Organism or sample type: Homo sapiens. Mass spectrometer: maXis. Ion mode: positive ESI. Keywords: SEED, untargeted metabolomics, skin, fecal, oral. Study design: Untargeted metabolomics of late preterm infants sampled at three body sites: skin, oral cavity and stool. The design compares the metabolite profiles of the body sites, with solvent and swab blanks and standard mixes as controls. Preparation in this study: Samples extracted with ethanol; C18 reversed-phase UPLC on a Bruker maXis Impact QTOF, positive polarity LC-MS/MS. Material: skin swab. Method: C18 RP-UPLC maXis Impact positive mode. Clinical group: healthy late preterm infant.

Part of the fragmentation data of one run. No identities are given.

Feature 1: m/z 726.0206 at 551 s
strong (>30%): 724.4584 724.3926 723.4934 723.4001 680.4568 679.4673 621.4153 563.3723 505.3384 447.2954 389.2454 387.2369 371.2406 331.2079 313.1994 175.1337 157.1026 117.0896
medium (5-30%): 448.2945 115.0769

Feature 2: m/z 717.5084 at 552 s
strong (>30%): 679.4631 621.4173 563.3814 506.3369 505.3371 447.2951 389.2501 233.1765 186.1248 175.1340 157.1038 117.0913 115.0759
medium (5-30%): 715.5355 680.4629 677.4463 622.4266 564.3824 561.3635 545.3674 503.3254 496.3287 448.3021 445.2802 438.2886 429.2881 390.2598 387.2333 371.2398 331.2123 313.1989 255.1569 157.1201 99.0795 87.0451 59.0512

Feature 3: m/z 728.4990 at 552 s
strong (>30%): 728.4982
weak (<5%): 726.8339 726.5023 726.1683 725.8305 725.4968 724.9691 679.4669 621.4265 564.3759 563.3737 506.3474 505.3354 447.2965 389.2491 337.1044 313.2004 175.1309 157.1150 117.0900

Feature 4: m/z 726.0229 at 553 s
strong (>30%): 724.3938 723.6088 679.4589 621.4201 563.3785 505.3376 447.2931 389.2556 337.1055 233.1777 175.1354 157.1064 117.0908
medium (5-30%): 724.4606 723.4938 723.3967 619.3973 313.1984 244.1709 215.1476

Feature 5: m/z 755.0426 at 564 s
strong (>30%): 737.4940 679.4649 622.4284 621.4177 563.3822 505.3333 447.2933 445.2363 389.2538 337.1081 233.1723 186.1295 175.1358 157.1027 117.0910
medium (5-30%): 753.4961 751.5279 680.4729 244.1689 215.1429 99.0820

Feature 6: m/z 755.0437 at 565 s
strong (>30%): 737.4977 679.4650 677.4470 621.4081 563.3659 505.3369 447.2925 390.2474 389.2534 337.1086 233.1760 186.1231 175.1362 157.1028 117.0916
medium (5-30%): 750.2543 313.1986 215.1475

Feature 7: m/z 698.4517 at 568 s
strong (>30%): 698.4514
medium (5-30%): 695.5438 675.4564 384.3272 227.1269
weak (<5%): 365.1401 117.0922

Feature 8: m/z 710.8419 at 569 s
strong (>30%): 366.1389 365.1373
medium (5-30%): 708.4966 707.4855 447.2990 367.1466 337.1045 186.1255 117.0923 101.0588 87.0452
weak (<5%): 679.4528 505.3403 233.1745 175.1319 157.1201

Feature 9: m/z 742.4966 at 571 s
strong (>30%): 742.4984
medium (5-30%): 679.4484 563.3707 505.3426 503.3174 447.2949 389.2557 387.2345 313.1987 117.0921 115.0745
weak (<5%): 737.5009 619.4178 564.3773 561.3629 371.2391 233.1773 175.1359 157.1058 99.0816

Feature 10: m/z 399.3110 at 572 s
strong (>30%): 399.3102
medium (5-30%): 397.2987 118.9676 117.9564 115.9621

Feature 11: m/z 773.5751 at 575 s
strong (>30%): 737.5034 679.4637 621.4181 563.3794 505.3351 447.2934 389.2514 331.2073 233.1761 186.1246 175.1344 157.1035 117.0907
medium (5-30%): 738.5065 680.4681 677.4476 622.4218 619.4066 564.3802 561.3663 506.3398 503.3213 487.3240 448.2986 445.2779 390.2549 387.2402 371.2415 313.1992 291.2158 215.1438 185.1184 157.1233 115.0754 99.0798 81.0298

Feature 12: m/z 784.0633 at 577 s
strong (>30%): 737.5156 725.8223 680.4635 679.4603 621.4261 563.3801 505.3413 447.2916 389.2531 233.1747 186.1237 175.1339 157.1226 117.0919 108.0861
medium (5-30%): 725.5018 564.3826 561.3716 337.1024 331.2117 313.2028 291.2194 215.1457 157.1034 115.0748 99.0808 87.0439

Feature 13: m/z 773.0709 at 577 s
strong (>30%): 737.5038 679.4558 621.4197 563.3803 505.3354 447.2928 389.2509 233.1757 186.1255 175.1337 157.1047 117.0919 115.0742
medium (5-30%): 771.5132 738.5053 735.4948 680.4604 622.4252 619.4062 564.3781 562.3699 561.3620 506.3381 503.3195 448.2930 445.2758 429.2815 390.2569 387.2337 331.2150 329.1965 313.1973 215.1468 157.1211 99.0785 81.0311

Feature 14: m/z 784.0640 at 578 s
strong (>30%): 737.4933 726.1741 725.8266 679.4548 677.4443 622.4124 621.4114 563.3754 561.3797 505.3360 447.2970 445.2768 389.2555 337.1099 331.2103 244.1732 215.1529 186.1220 185.1149 175.1332 157.1221 157.1025 117.0918 115.0750 87.0451

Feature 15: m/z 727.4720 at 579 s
strong (>30%): 727.4741
medium (5-30%): 725.8323 725.5031 704.4680 233.1730 157.1214 117.0927 108.0849 87.0447
weak (<5%): 447.2914 389.2437 175.1279 166.1276

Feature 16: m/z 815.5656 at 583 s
strong (>30%): 815.5604
medium (5-30%): 337.1071
weak (<5%): 679.4713 621.4148 563.3854 505.3410 447.2907 338.1063 186.1243 157.1219

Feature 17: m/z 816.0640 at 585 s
strong (>30%): 816.0647
medium (5-30%): 814.5486
weak (<5%): 737.5005 679.4678 622.4225 621.4118 564.3808 563.3814 505.3394 496.3350 467.3080 448.2950 447.2916 438.2879 409.2686 389.2548 371.2430 337.1064 215.1482 190.9063 186.1264 175.1350 157.1213 157.1026 117.0907

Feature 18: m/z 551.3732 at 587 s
strong (>30%): 551.3701
medium (5-30%): 494.0091 337.1048 261.1312 233.1132 232.1171 203.0934 174.0734 155.0813
weak (<5%): 247.0520

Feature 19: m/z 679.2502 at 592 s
strong (>30%): 365.1357 337.1048
medium (5-30%): 677.4086 366.1401 338.1123
weak (<5%): 367.1381 365.0821

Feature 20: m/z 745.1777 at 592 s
strong (>30%): 745.1797
medium (5-30%): 525.3474 337.1045
weak (<5%): 554.8776

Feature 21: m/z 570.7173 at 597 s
strong (>30%): 570.7182
medium (5-30%): 337.1049 249.0699 204.0959 203.0912 174.0702

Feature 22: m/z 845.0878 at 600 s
strong (>30%): 845.0845
medium (5-30%): 843.5707
weak (<5%): 795.5409 738.5091 737.4973 679.4722 622.4202 621.4199 563.3852 505.3339 447.2900 331.2036 233.1716 175.1304 157.1046 117.0908

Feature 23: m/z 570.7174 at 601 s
strong (>30%): 570.7163
medium (5-30%): 203.0960
weak (<5%): 481.2225 249.0635 233.1118 232.1105 204.0912 174.0725 155.0812

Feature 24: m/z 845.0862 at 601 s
strong (>30%): 845.0841
medium (5-30%): 843.5758
weak (<5%): 842.5748 679.4659 563.3687 505.3376 447.2886 389.2498 338.1069 186.1270 175.1319 157.1256 117.0912

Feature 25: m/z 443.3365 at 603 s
strong (>30%): 443.3348
medium (5-30%): 441.3174 389.1643

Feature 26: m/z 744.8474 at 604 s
strong (>30%): 744.8419
medium (5-30%): 738.5074 525.8523 409.7740 409.2633 117.0931

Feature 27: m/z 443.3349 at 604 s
strong (>30%): 443.3353
medium (5-30%): 441.3163

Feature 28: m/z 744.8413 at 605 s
strong (>30%): 744.8452
medium (5-30%): 737.5156 337.1058 117.0920

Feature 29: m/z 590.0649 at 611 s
strong (>30%): 590.0643
weak (<5%): 587.5436 563.3691 559.0200 496.3373 447.2940 251.0584 249.0642 233.1146 232.1135 174.0719 161.0832 155.0807 117.0906

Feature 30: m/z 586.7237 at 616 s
strong (>30%): 558.0139 476.0018 389.2513 232.1168 203.0952 174.0742
medium (5-30%): 559.0241 467.8099 467.3049 447.2886 438.7904 409.7744 390.2583 342.7217 337.1081 175.1341 175.0918 157.1043

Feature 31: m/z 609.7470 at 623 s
strong (>30%): 609.7465
weak (<5%): 563.3750 506.3349 505.3304 496.3197 467.3085 447.2915 438.3013 409.2659 380.2383 307.0994 249.0589 233.1181 203.0939 175.0689 174.0740 117.0916

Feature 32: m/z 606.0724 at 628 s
strong (>30%): 603.4150 603.3701 563.3835 539.2719 525.8568 525.3520 516.8563 506.3420 505.3441 496.8370 487.3275 468.3139 467.8091 467.3145 448.2932 447.2961 438.7923 438.2965 409.7722 409.2656 389.2494 380.2439 371.2465 351.7347 351.2251 313.1968 261.1359 251.0572 233.1759 232.1143 204.0915 203.0925 175.1320 175.0710 174.0748 155.0782

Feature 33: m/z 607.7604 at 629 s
strong (>30%): 563.3796 505.3351 496.3458 467.3099 447.2919 438.2890 409.2665 389.2413 261.1375 249.0634 233.1729 233.1125 232.1162 175.1328 174.0724 155.0787 117.0943 115.0774

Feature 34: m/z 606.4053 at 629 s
strong (>30%): 539.2831 505.3293 447.2927 409.7675 409.2677 389.2513 365.1378 290.1563 261.1343 234.1809 233.1112 232.1155 204.0915 203.0941 175.1326 175.0690 174.0722 157.1055 155.0791 99.0781

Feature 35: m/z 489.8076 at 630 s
strong (>30%): 487.3589
medium (5-30%): 336.8027 318.7901
weak (<5%): 379.7989

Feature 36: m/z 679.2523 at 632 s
strong (>30%): 365.1368 337.1046
medium (5-30%): 677.4186 366.1412 338.1096
weak (<5%): 367.1426 290.8776 288.8805

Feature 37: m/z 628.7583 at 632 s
strong (>30%): 628.7587
medium (5-30%): 505.3325 286.8825
weak (<5%): 625.0461 261.1413

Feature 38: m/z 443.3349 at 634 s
strong (>30%): 443.3351
medium (5-30%): 441.3203
weak (<5%): 399.2348 315.0943

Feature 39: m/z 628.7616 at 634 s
strong (>30%): 628.7577
weak (<5%): 625.0389 621.4149 563.3821 505.3337 447.2894 445.2802 232.1149 203.0931 175.1353 174.0742 117.0909

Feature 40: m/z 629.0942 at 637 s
strong (>30%): 629.0952
weak (<5%): 621.4167 597.3169 563.3741 525.8384 505.3350 496.3308 467.3104 448.2914 447.2861 438.2863 437.2823 429.2826 409.7670 409.2634 389.2549 380.2493 365.1459 331.2073 313.2035 286.8853 262.1353 249.0638 233.1110 232.1127 186.1248 174.0720 99.0812
